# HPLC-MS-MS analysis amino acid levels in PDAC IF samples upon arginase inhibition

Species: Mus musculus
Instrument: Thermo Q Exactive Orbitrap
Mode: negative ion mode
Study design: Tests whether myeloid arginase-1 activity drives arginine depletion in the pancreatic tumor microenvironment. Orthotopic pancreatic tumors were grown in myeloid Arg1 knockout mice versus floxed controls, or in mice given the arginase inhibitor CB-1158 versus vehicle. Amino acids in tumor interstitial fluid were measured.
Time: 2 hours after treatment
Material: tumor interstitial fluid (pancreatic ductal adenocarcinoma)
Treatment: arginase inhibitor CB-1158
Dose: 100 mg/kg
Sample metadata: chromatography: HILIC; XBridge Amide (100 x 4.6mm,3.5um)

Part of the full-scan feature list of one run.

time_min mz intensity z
8.04 166.023 1.3e5 -
8.04 138.093 1.2e5 -
8.04 212.033 1.2e5 -
8.04 259.130 1.1e5 -
8.04 323.080 1.0e5 -
8.04 285.083 1.0e5 -
8.04 135.971 9.5e4 -
8.04 325.095 8.8e4 -
8.04 119.072 8.6e4 -
8.04 251.995 8.6e4 -
8.04 149.995 6.8e4 -
8.04 159.103 6.5e4 -
8.04 212.999 5.8e4 -
8.04 156.005 3.4e4 -
8.07 309.046 3.6e5 -
8.07 351.057 2.7e5 -
8.07 367.052 2.0e5 -
8.07 236.005 1.8e5 -
8.07 196.059 1.2e5 -
8.07 175.087 1.2e5 -
8.07 174.939 1.1e5 -
8.07 293.051 1.0e5 -
8.07 157.013 6.2e4 -
8.07 345.104 5.1e4 -
8.07 125.014 4.7e4 -
8.07 183.963 4.2e4 -
8.09 315.093 7.5e5 -
8.09 233.030 6.5e5 -
8.09 159.030 5.6e5 -
8.09 254.015 4.7e5 -
8.09 112.988 3.9e5 -
8.09 190.036 2.9e5 -
8.09 175.031 2.3e5 -
8.09 241.093 1.7e5 -
8.09 383.048 1.3e5 -
8.09 114.053 1.3e5 -
8.09 369.121 1.3e5 -
8.09 114.936 1.2e5 -
8.09 193.024 8.6e4 -
8.09 175.110 8.0e4 -
